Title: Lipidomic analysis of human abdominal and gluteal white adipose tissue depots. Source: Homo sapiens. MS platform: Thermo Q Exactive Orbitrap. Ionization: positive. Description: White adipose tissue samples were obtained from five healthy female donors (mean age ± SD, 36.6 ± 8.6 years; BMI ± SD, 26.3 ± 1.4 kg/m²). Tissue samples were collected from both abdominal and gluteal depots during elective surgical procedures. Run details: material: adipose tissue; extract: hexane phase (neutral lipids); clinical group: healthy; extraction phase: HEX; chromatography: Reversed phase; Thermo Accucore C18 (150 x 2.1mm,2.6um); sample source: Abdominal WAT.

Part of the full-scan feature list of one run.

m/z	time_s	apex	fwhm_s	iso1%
475.3834	107	3.6e4	22	-
316.2487	107	3.4e4	13	-
324.2174	110	1.4e6	11	18
317.1155	110	7.5e5	11	-
337.2741	110	7.3e4	232	-
411.0947	110	4.8e4	13	-
560.4169	110	4.4e4	64	-
444.3096	113	4.8e5	11	-
421.2334	113	4.4e5	11	-
297.0831	113	5.2e4	27	-
906.7763	113	3.8e4	27	-
273.1853	115	1.0e5	13	-
444.3324	115	8.9e4	29	-
257.1750	115	6.1e4	72	-
419.2480	115	4.0e4	54	-
295.8839	118	7.5e4	184	-
732.5481	118	6.6e4	19	-
460.3281	118	4.0e4	32	-
688.5224	121	1.0e5	19	-
418.8807	121	8.4e4	165	-
400.3063	121	6.8e4	27	-
545.4616	121	3.9e4	56	-
741.6436	121	3.9e4	32	-
644.4954	123	1.7e5	19	38
356.2786	123	7.5e4	171	-
751.6290	123	4.7e4	48	-
600.4689	126	2.9e5	19	31
722.5066	126	1.0e5	21	-
678.4798	129	2.2e5	19	38
389.1124	129	8.5e4	32	-
608.3866	129	7.0e4	125	-
308.2800	129	6.6e4	176	-
367.2485	129	6.3e4	21	-
861.5991	129	6.2e4	141	-
295.1909	129	5.1e4	37	-
640.4642	131	1.2e6	560	-
728.5171	131	6.7e5	675	-
556.4428	131	4.5e5	21	33
634.4538	131	4.3e5	19	34
368.2802	131	1.1e5	11	-
267.1597	131	1.0e5	35	-
486.8684	131	5.8e4	99	-
684.5767	131	4.9e4	88	-
825.7735	131	4.6e4	21	-
516.3549	131	4.4e4	24	-
818.5756	131	3.7e4	21	-
590.4275	134	8.8e5	16	33
512.4167	134	6.9e5	19	31
553.4155	134	4.7e5	595	19
279.1960	134	8.3e4	35	-
379.8565	134	7.0e4	168	-
435.8710	134	5.4e4	72	-
440.3182	134	4.7e4	51	-
792.7088	134	4.1e4	29	-
331.0027	134	3.8e4	27	-
596.4381	137	1.4e6	680	35
468.3905	137	1.0e6	16	26
403.2334	137	7.7e5	11	-
425.2154	137	7.5e5	11	-
448.2915	137	4.2e5	11	-
447.8446	137	3.9e4	32	-
641.4676	139	4.3e5	635	-
376.3065	139	2.7e5	291	-
369.2642	139	9.4e4	27	-
305.2475	139	5.4e4	43	-
376.3249	139	4.7e4	37	-
413.2665	139	4.3e4	19	-
424.3640	142	1.2e6	19	25
323.2221	142	1.8e5	16	-
294.8789	142	1.1e5	264	-
287.2222	142	1.1e5	21	-
485.3474	142	5.6e4	11	-
507.3310	142	5.5e4	11	-
273.1853	142	4.3e4	24	-
552.4118	145	1.4e6	557	-
508.3856	145	1.4e6	669	29
380.3376	145	8.7e5	16	21
363.3109	145	2.6e5	16	-
486.3797	145	2.2e5	21	29
441.3215	145	1.9e5	16	-
463.3039	145	8.8e4	13	-
774.5495	145	6.0e4	152	-
542.4080	145	4.6e4	59	-
351.2534	145	4.3e4	16	-
420.8250	145	4.3e4	69	-
772.5434	147	4.5e5	485	-
642.4707	147	1.0e5	245	-
293.2478	147	8.4e4	19	-
329.2802	147	5.1e4	69	-
531.4094	147	4.3e4	53	-
527.8693	147	4.3e4	37	-
315.1804	147	3.9e4	16	-
453.3986	147	3.5e4	19	-
836.7343	147	3.5e4	24	-
397.2955	150	5.9e5	16	25
336.3113	150	3.9e5	16	21
442.3534	150	2.7e5	19	29
340.2488	150	2.0e5	13	-
419.2774	150	1.4e5	16	-
368.2801	150	1.0e5	13	-
271.1544	150	1.0e5	21	-
624.4417	150	7.5e4	115	-
291.2320	150	4.3e4	13	-
287.1489	150	4.2e4	61	-
552.3948	150	3.8e4	35	-
398.3271	153	4.7e5	16	25
307.1908	153	3.7e5	13	-
466.3644	153	5.2e4	93	-
388.2621	155	1.4e6	11	-
375.2510	155	2.9e5	16	-
503.4148	155	6.0e4	101	-
530.3706	155	5.0e4	19	-
398.1744	155	4.0e4	24	-
331.2248	158	1.7e5	16	-
326.2694	158	1.1e5	16	-
316.2125	158	5.2e4	13	-
404.3379	158	4.7e4	88	-
311.2950	161	2.7e5	13	-
356.3531	161	1.0e5	13	-
299.2222	163	1.3e5	19	-
646.9568	163	4.3e4	21	-
706.4540	166	1.0e5	11	-
304.8961	166	7.3e4	213	-
263.1647	166	3.8e4	24	-
251.0472	169	5.6e5	19	13
408.2309	169	2.8e5	13	-
428.3377	169	1.0e5	16	-
363.1724	169	9.5e4	29	-
558.9050	169	7.0e4	139	-
580.9178	169	6.2e4	93	-
321.2427	171	1.6e5	11	-
873.7756	171	4.9e4	40	-
684.5771	171	4.8e4	27	-
282.2797	171	4.6e4	16	-
862.7512	171	4.4e4	72	-
260.1577	171	4.2e4	21	-
384.3114	174	6.9e4	35	-
492.8663	174	6.8e4	101	-
646.4543	174	5.8e4	99	-
557.4451	174	5.0e4	21	-
497.4251	174	4.5e4	24	-
508.1895	176	9.6e4	24	-
323.2221	179	1.7e5	16	-
544.3861	179	1.3e5	13	-
686.4968	179	9.7e4	261	-
386.2902	179	7.6e4	21	-
429.1226	179	4.6e4	27	-
331.3405	179	4.4e4	27	-
604.4431	182	2.4e5	13	-
427.2463	182	8.4e4	45	-
536.8922	182	7.1e4	179	-
504.3208	182	5.7e4	74	-
261.1116	182	4.0e4	24	-
526.4323	184	5.2e5	282	35
333.3004	184	1.7e5	154	-
500.3594	184	1.4e5	13	-
624.9444	184	7.2e4	56	-
668.4693	184	5.3e4	27	-
560.4168	187	5.1e5	11	31
463.1316	187	2.2e5	29	43
330.3371	187	2.1e5	176	-
480.1583	187	1.4e5	27	-
289.2742	187	1.3e5	99	-
746.5637	187	1.2e5	261	-
411.1727	187	1.0e5	77	-
297.0830	187	6.7e4	21	-
513.0957	187	4.8e4	56	-
369.3844	187	4.6e4	40	-
464.3593	190	1.2e6	531	28
358.3685	190	5.4e5	53	-
380.3377	190	5.0e5	16	18
658.5111	190	2.3e5	264	38
285.3350	190	2.0e5	184	-
363.3108	190	1.9e5	16	-
530.3700	190	1.6e5	11	-
351.3304	190	6.0e4	77	-
722.5944	190	4.9e4	53	-
514.8791	192	7.6e4	205	-
688.5226	192	4.4e4	40	-
516.3906	195	7.1e5	13	32
482.4061	195	5.9e5	211	28
336.3112	195	5.2e5	16	-
319.2847	195	4.8e5	16	-
702.5374	195	1.8e5	219	-
456.3326	195	1.7e5	11	-
352.3215	195	1.4e5	16	-
341.2691	195	1.0e5	186	-
356.3892	195	6.7e4	112	-
672.5261	195	5.6e4	27	-
751.6292	195	4.9e4	32	-
376.2700	198	3.2e5	11	-
470.3512	198	1.3e5	120	-
779.6593	198	4.7e4	21	-
742.5008	200	1.5e6	11	47
275.2585	200	3.5e5	16	-
448.3399	200	1.0e5	93	-
292.2849	200	7.9e4	13	-
426.3248	200	5.5e4	51	-
306.2427	200	4.2e4	21	-
284.3316	203	8.9e5	216	-
420.3328	203	7.0e5	672	26
728.4889	203	2.1e5	11	-
705.4148	203	1.3e5	11	-
323.1855	203	1.1e5	16	-
615.4870	203	9.8e4	107	-
320.3163	203	6.4e4	19	-
251.1646	203	6.0e4	75	-
460.2938	203	5.6e4	115	-
695.3928	206	1.7e6	13	44
702.4948	206	1.2e6	13	48
438.3798	206	7.6e5	144	26
472.3641	206	7.2e5	13	29
315.2324	206	5.5e5	8	-
721.3899	206	2.2e5	11	-
313.3663	206	1.1e5	165	-
376.3259	206	7.3e4	104	-
474.3435	206	7.2e4	243	-
640.5163	206	5.3e4	128	-
377.3269	208	1.2e5	232	-
790.5894	208	9.7e4	141	-
377.3103	208	7.0e4	168	-
834.6152	208	6.3e4	149	-
287.1490	208	5.2e4	30	-
337.2353	211	1.6e6	11	-
360.3112	211	9.3e5	16	-
332.2799	211	5.0e5	11	-
314.2775	211	4.9e4	24	-
571.4615	214	1.3e5	168	-
703.5404	214	7.8e4	133	-
491.1128	214	7.5e4	139	-
684.5773	214	5.6e4	43	-
797.7427	214	5.3e4	160	-
548.3472	214	5.1e4	109	-
428.3379	216	6.2e5	11	26
328.3579	216	1.0e5	133	-
638.3095	216	6.4e4	75	-
335.2219	216	6.2e4	16	-
711.5976	216	5.3e4	19	-
287.2222	216	4.9e4	45	-
448.3645	216	4.6e4	11	-
394.3535	219	6.0e5	104	12
485.3612	219	3.5e5	16	30
427.3579	219	2.3e5	13	-
430.3900	219	2.1e5	24	-
445.3684	219	1.0e5	24	-
508.4364	219	7.9e4	11	-
342.3736	219	6.0e4	139	-
655.3364	225	2.4e5	157	27
637.3061	225	1.8e5	181	-
422.3849	225	4.4e4	46	-
339.2527	227	5.9e4	11	-
437.8760	227	5.3e4	19	-
325.2729	227	5.0e4	72	-
271.1909	233	1.3e6	11	-
425.2308	233	1.3e6	11	-
654.3331	233	6.6e5	181	-
384.3114	233	3.0e5	11	-
682.3644	233	3.0e5	176	-
353.3421	233	2.6e5	11	-
418.3173	233	2.2e5	11	-
398.4001	233	1.2e5	11	-
370.3687	233	8.8e4	11	-
429.2618	233	7.1e4	99	-
504.3206	233	6.1e4	24	-
297.2065	233	5.8e4	19	-
493.1232	233	4.9e4	43	-
712.0079	235	9.1e4	115	-
391.8299	235	6.3e4	163	-
345.2642	235	5.9e4	32	-
399.1787	238	5.5e5	437	23
350.3271	238	3.4e5	136	-
256.2640	238	2.4e5	19	-
453.3433	238	1.0e5	104	-
628.4993	238	7.9e4	107	-
336.1293	238	5.2e4	43	-
298.3474	241	1.9e5	149	-
470.8531	241	6.9e4	144	-
668.5472	241	6.0e4	195	-
672.5265	241	5.9e4	35	-
358.3685	243	6.1e5	85	-
300.2902	243	4.8e5	520	-
392.2653	243	2.2e5	277	-
683.3677	243	1.2e5	168	-
339.2522	243	1.0e5	13	-
287.2417	243	6.0e4	205	-
579.9294	246	2.4e5	125	-
556.1747	246	2.3e5	21	-
584.4737	246	1.4e5	224	-
358.1511	246	7.2e4	179	-
541.4512	246	7.1e4	93	-
518.3703	249	3.0e5	11	-
362.8663	249	1.5e5	384	-
534.3867	249	8.4e4	16	-
513.0957	249	6.2e4	43	-
460.2938	249	5.5e4	16	-
430.3901	251	2.3e5	32	-
359.3720	251	1.6e5	77	-
408.2862	251	7.4e4	133	-
554.1772	254	7.5e5	21	47
371.1019	254	2.5e5	21	-
733.5196	254	9.9e4	93	70
582.2085	254	9.5e4	13	-
497.4251	254	8.4e4	109	-
452.3383	254	5.5e4	19	-
711.5059	257	1.3e5	109	-
388.3947	257	5.8e4	21	-
369.3846	257	5.5e4	27	-
640.5149	257	5.4e4	29	-
407.2842	259	4.9e5	333	-
452.3955	259	3.3e5	160	31
646.4717	259	9.5e4	24	-
378.3583	259	7.1e4	96	-
499.0798	259	7.1e4	181	-
338.3422	259	6.4e4	35	-
572.4167	259	6.0e4	19	-
513.3884	262	3.7e5	104	57
689.4932	262	1.6e5	120	74
301.2936	262	1.1e5	512	-
385.2353	262	1.0e5	61	-
611.5457	262	7.0e4	208	-
279.1806	262	6.9e4	219	-
964.7157	262	6.1e4	29	-
314.3423	262	5.7e4	19	-
601.4405	265	3.9e5	104	-
623.4538	265	3.5e5	104	66
645.4670	265	2.9e5	91	65
667.4799	265	2.3e5	120	73
393.2907	265	1.9e5	19	-
391.3422	265	8.6e4	51	-
549.0628	265	8.3e4	11	-
356.2893	265	6.0e4	16	-
459.2670	267	6.1e5	11	-
579.4277	267	4.2e5	109	-
408.3692	267	3.9e5	88	30
504.3245	267	3.2e5	11	-
598.5074	267	7.2e4	27	-
312.2255	267	7.1e4	181	-
270.2797	270	1.5e5	85	-
364.3427	273	4.2e5	13	-
601.9425	273	2.9e5	69	-
458.4212	273	9.1e4	11	-
385.3791	273	6.7e4	21	-
258.2069	273	6.6e4	32	-
557.4143	275	4.5e5	115	61
363.2934	275	2.6e5	96	-
347.3162	275	2.3e5	13	-
548.3944	275	1.6e5	69	-
282.2797	275	1.1e5	80	-
356.3529	275	6.3e4	117	-
408.3094	278	1.6e5	91	-
832.6366	278	1.3e5	88	-
431.3845	278	1.3e5	53	-
371.2801	278	8.6e4	248	-
476.3076	278	7.7e4	104	-
385.2752	278	6.7e4	13	-
493.1232	278	6.0e4	29	-
259.1330	278	5.9e4	43	-
535.4015	281	4.0e5	112	72
748.0366	281	3.8e5	85	-
388.2549	281	1.3e5	800	-
368.2204	281	1.1e5	205	-
592.4206	281	7.6e4	32	-
408.2862	281	7.4e4	37	-
385.8737	281	6.4e4	21	-
427.3899	281	5.6e4	16	-
303.2899	283	3.0e5	13	-
325.2721	283	1.5e5	19	-
320.3164	283	1.5e5	13	-
700.5578	283	1.3e5	83	-
449.3043	286	1.8e5	11	-
792.0628	286	1.8e5	85	-
341.3977	286	1.3e5	122	-
727.0265	286	1.1e5	72	-
754.6546	286	8.1e4	248	-
414.3215	286	7.9e4	19	-
288.9225	288	5.6e5	840	-
491.3754	288	3.4e5	109	44
533.7192	288	2.3e5	72	-
373.9003	288	1.0e5	331	-
456.1414	288	7.5e4	192	-
299.2221	288	6.3e4	16	-
469.3627	291	2.5e5	53	45
748.5384	291	2.0e5	72	-
326.3059	291	2.0e5	13	-
683.0005	291	1.5e5	80	-
534.3869	291	9.7e4	42	-
920.6890	291	8.1e4	58	-
378.3583	291	7.5e4	16	-
269.1752	291	7.1e4	29	-
363.2522	294	2.0e5	13	-
480.4270	294	1.2e5	101	-
876.6634	294	1.2e5	74	-
356.2787	294	1.1e5	40	-
577.7452	294	1.0e5	90	125
532.3857	294	8.7e4	248	-
362.2987	296	5.8e5	16	49
519.3754	296	3.9e5	21	-
723.5894	296	3.0e5	16	-
468.3582	296	2.8e5	11	-
563.0701	296	1.4e5	88	102
